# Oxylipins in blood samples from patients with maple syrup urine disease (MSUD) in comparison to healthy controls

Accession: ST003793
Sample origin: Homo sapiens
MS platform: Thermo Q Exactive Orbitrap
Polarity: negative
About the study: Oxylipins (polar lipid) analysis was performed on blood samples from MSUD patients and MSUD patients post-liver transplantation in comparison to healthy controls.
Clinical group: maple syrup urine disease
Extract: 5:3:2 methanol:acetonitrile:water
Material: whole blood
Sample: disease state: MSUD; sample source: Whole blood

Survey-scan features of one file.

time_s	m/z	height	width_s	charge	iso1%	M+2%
274	779.473	2.2e5	2	1	42	-
274	431.316	1.7e5	3	1	33	-
274	156.980	1.4e5	215	-	-	-
274	477.322	9.2e4	3	1	37	-
274	583.345	7.3e4	4	-	-	-
274	598.251	6.0e4	2	-	-	-
275	578.302	3.8e5	3	1	34	31
275	724.306	1.4e5	3	1	28	-
275	303.233	1.2e5	3	-	-	-
275	523.310	1.1e5	2	1	36	-
275	408.252	1.0e5	2	-	-	-
275	734.367	9.8e4	2	-	-	-
275	630.341	9.0e4	3	-	-	-
275	323.169	8.9e4	15	-	-	-
275	702.312	7.7e4	4	-	-	-
275	558.236	7.1e4	3	-	-	-
275	203.940	6.5e4	122	-	-	-
275	614.259	5.6e4	3	-	-	-
275	113.925	5.4e4	178	-	-	-
275	528.309	2.6e5	2	1	31	-
275	614.346	1.4e5	3	1	41	-
275	640.295	1.1e5	2	1	33	-
275	468.273	8.8e4	3	-	-	-
275	718.289	5.6e4	3	-	-	-
275	592.266	5.1e5	3	1	34	-
275	243.196	2.3e5	3	1	18	-
275	660.257	1.1e5	2	1	41	-
275	638.260	5.4e4	6	-	-	-
276	768.430	3.4e5	3	1	39	9
276	566.250	1.1e5	3	1	24	-
276	461.220	8.6e4	3	2	41	-
276	438.263	8.0e4	3	-	-	-
276	279.163	4.6e5	4	1	17	-
276	430.296	3.1e5	2	1	30	-
277	619.289	5.2e5	3	1	33	8
277	493.336	3.7e5	13	1	33	10
277	379.156	1.5e5	8	1	20	-
277	766.415	1.4e5	6	1	39	-
277	752.399	7.8e4	9	-	-	-
277	439.343	7.5e4	3	-	-	-
